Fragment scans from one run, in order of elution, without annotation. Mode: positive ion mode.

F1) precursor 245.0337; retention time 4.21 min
54.034:2 56.965:15 84.960:100 102.971:13 103.007:3 125.986:8 143.997:8 158.927:2 165.992:9 170.983:6 174.997:5 179.989:12 184.999:4 188.023:6 188.993:2 194.004:11 195.008:2 198.007:5 199.015:4 203.009:6 204.933:2 210.007:2 216.017:7 222.018:6 232.965:6

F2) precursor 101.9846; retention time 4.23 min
56.965:100 70.013:14 79.018:51 88.024:26

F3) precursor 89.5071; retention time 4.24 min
61.029:33 70.066:5 72.045:17 72.081:100

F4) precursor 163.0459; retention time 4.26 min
80.945:11 84.960:5 98.956:4 105.034:4 116.966:19 117.070:4 122.019:6 138.034:7 139.982:37 140.030:100 145.064:4 163.046:51

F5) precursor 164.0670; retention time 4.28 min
56.965:6 58.066:3 81.945:2 82.014:20 100.025:100 102.091:3 116.966:2 117.966:2 118.035:22 118.065:2 123.040:15 140.029:8 140.981:11 141.025:38 141.050:2 164.069:3

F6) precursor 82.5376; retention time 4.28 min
55.055:100 56.965:85 71.030:34 80.035:25

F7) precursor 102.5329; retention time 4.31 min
56.965:100 70.013:10 79.018:37 88.023:17

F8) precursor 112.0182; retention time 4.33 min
56.965:56 58.063:6 61.040:20 68.008:41 77.013:100 83.985:6 86.018:48 88.005:6 89.002:82 95.025:7 98.007:50

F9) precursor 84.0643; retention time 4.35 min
56.050:100 56.082:3 57.070:4

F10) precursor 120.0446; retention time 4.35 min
56.050:5 71.008:5 97.008:6 102.092:100 120.044:24

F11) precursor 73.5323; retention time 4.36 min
51.462:5 53.422:6 56.050:100 57.034:33

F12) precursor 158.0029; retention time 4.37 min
56.965:5 70.066:3 78.998:24 97.008:68 106.992:56 112.076:3 112.112:5 120.024:7 125.003:100 130.008:12 130.086:3 148.018:13 158.003:3

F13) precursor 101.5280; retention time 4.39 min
56.965:100 70.013:18 79.018:53 88.024:16

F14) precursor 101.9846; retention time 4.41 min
56.965:100 70.013:12 79.018:49 88.024:25

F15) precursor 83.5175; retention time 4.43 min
56.050:100 57.889:15 69.082:15

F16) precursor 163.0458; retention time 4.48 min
80.945:11 84.960:5 98.956:4 105.034:25 116.966:18 122.019:8 138.034:7 139.982:31 140.030:100 163.046:54

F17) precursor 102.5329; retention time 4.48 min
56.965:100 70.013:13 79.018:49 88.024:22

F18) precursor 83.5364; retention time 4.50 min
50.491:14 51.947:15 56.050:100 58.288:14 61.183:15 64.542:17 72.226:18

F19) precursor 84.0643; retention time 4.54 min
56.050:100 61.942:3 67.055:3

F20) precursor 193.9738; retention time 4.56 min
56.966:5 58.066:24 107.049:18 135.044:100 170.958:2

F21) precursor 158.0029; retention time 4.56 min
56.965:7 78.998:22 97.008:67 106.992:56 112.076:5 112.112:4 120.024:7 125.003:100 130.008:10 148.018:13

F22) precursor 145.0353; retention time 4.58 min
60.987:5 78.998:6 84.960:2 97.008:10 104.009:4 121.966:5 122.019:100 145.035:11

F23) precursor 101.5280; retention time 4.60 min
56.965:100 70.013:18 79.018:54 88.024:16

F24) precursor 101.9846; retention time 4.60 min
56.965:100 70.013:12 79.018:53 88.024:24

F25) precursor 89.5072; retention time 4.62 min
61.029:27 70.066:4 72.045:14 72.081:100

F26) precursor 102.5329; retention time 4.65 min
56.965:100 70.013:12 79.018:34 88.023:19

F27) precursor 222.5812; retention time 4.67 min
54.035:8 56.965:22 70.981:2 84.996:4 97.992:3 103.007:12 107.976:3 121.017:5 125.986:3 140.002:3 158.012:3 158.970:6 163.018:5 170.012:5 171.991:3 174.985:4 176.980:100 181.028:2 181.986:8 182.011:4 184.028:9 188.023:14 194.991:13 195.008:2 199.996:78 200.022:3 202.039:15 206.034:3

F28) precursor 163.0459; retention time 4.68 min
56.965:6 80.945:10 84.960:5 98.956:3 105.034:8 116.966:14 122.019:6 129.062:3 138.034:7 139.982:26 140.030:100 163.046:53

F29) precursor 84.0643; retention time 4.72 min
56.050:100

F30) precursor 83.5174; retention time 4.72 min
56.050:100 57.487:22 61.662:21 68.883:21 69.472:24 71.674:29 76.136:21

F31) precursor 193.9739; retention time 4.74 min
56.965:5 58.066:27 107.049:18 135.044:100

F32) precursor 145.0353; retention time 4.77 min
60.987:5 78.998:7 84.960:2 97.008:11 104.009:4 121.966:4 122.019:100 145.035:12

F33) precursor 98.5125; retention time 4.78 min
56.965:100 70.066:2

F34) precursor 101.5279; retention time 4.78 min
56.965:100 70.013:17 79.018:52 88.024:16

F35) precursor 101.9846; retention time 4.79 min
56.965:100 70.013:12 79.018:48 88.024:24

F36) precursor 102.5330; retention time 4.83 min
56.965:100 70.013:11 71.034:4 79.018:45 88.023:21

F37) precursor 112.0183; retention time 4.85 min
56.965:53 57.953:5 61.040:26 68.008:41 70.943:8 77.013:100 86.018:56 89.002:94 89.023:6 98.008:49 100.029:8

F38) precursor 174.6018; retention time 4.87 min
55.055:4 56.966:15 58.961:23 72.938:9 84.960:100 92.950:44 99.004:10 99.987:19 102.971:14 105.070:3 110.961:6 113.964:21 117.998:7 122.019:21 123.023:11 125.986:11 130.997:3 131.974:7 132.004:4 133.007:4 139.083:6 141.959:12 143.997:9 148.088:12 150.014:10 151.017:16 159.969:11 163.094:10

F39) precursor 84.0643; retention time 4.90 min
56.050:100 57.071:4

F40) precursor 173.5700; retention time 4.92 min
56.965:3 78.997:3 80.993:5 97.008:7 99.004:34 104.009:4 122.019:100 123.023:5 132.004:29 133.007:3 145.035:11 150.014:79 151.018:7

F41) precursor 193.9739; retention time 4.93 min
56.966:3 58.066:28 107.049:17 135.044:100

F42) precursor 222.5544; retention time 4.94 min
56.965:10 97.992:3 122.009:2 158.970:6 174.985:5 176.980:100 181.986:7 194.991:13 199.996:74

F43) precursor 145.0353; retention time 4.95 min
60.987:5 62.930:2 78.998:7 84.960:2 97.008:11 104.009:4 121.966:5 122.019:100 145.035:13

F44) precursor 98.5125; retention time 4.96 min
56.965:100

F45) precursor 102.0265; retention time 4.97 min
56.965:100 70.013:13 79.018:51 88.023:23

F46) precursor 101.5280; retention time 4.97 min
56.965:100 70.013:16 79.018:52 88.023:16

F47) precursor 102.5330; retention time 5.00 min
56.965:100 69.968:6 70.013:10 79.018:41 88.023:22

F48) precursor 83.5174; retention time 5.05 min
56.050:100 64.713:48 69.863:52 71.730:84 75.045:49

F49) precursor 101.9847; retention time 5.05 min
56.965:100 70.013:14 79.018:49 88.024:23

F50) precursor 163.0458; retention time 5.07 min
80.946:6 84.960:5 105.034:6 116.966:12 122.019:7 138.034:8 139.982:20 140.030:100 163.046:63

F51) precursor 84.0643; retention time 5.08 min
56.050:100 67.055:3 78.882:3

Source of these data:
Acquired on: Q Exactive Plus
Study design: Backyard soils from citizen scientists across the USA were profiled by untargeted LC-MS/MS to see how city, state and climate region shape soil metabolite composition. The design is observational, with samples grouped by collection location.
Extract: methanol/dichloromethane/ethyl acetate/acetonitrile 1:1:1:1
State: CA
Setting: city: Ladera Ranch
Method: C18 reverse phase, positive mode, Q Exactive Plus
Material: backyard soil
Dataset: Universtiy of Oklahoma USA soils 2019
